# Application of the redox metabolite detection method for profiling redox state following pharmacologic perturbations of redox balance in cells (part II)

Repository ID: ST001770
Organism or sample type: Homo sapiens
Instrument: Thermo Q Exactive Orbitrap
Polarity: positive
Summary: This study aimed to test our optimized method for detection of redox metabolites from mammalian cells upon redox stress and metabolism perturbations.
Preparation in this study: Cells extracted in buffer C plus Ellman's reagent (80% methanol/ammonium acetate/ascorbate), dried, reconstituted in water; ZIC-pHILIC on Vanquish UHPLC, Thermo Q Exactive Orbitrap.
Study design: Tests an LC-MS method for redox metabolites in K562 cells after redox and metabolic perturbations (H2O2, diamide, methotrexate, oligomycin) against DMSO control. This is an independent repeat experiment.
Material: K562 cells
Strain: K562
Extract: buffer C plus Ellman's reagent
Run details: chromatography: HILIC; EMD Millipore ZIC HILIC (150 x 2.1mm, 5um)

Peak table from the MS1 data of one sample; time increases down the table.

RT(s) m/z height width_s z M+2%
1211 284.837 1.1e5 20 - -
1211 340.803 7.8e4 15 - -
1211 542.690 7.1e4 15 - -
1211 544.752 5.4e4 18 - -
1211 376.802 5.3e4 18 - -
1213 366.821 5.5e4 20 - -
1215 200.894 2.1e5 28 - -
1215 322.831 1.9e5 22 - -
1215 404.777 1.1e5 18 - -
1215 238.891 7.9e4 26 - -
1215 709.932 7.4e4 7 - -
1215 316.814 6.5e4 20 - -
1215 356.806 6.2e4 20 - -
1215 234.833 5.4e4 15 - -
1215 526.715 5.3e4 15 - -
1215 174.896 5.1e4 24 - -
1217 266.865 2.6e5 28 - -
1217 234.869 8.4e4 26 - -
1217 388.803 7.6e4 22 - -
1217 196.878 7.2e4 28 - -
1220 222.917 5.2e4 33 - -
1222 156.945 9.6e4 37 - -
1222 300.840 7.8e4 24 - -
1222 258.852 5.0e4 26 - -
1224 306.857 1.1e5 28 - -
1224 218.859 7.1e4 20 - -
1224 372.829 5.7e4 28 - -
1226 184.920 1.5e5 44 - -
1226 146.925 9.1e4 35 - -
1226 178.903 8.2e4 44 - -
1228 202.917 6.1e4 31 - -
1231 202.886 6.0e4 39 - -
1233 128.953 6.5e5 18 - -
1235 146.159 5.1e4 20 - -
1244 119.085 1.2e5 13 - -
1248 128.953 9.1e5 15 - -
1253 129.138 9.3e5 15 - -
1253 710.075 9.6e4 7 - -
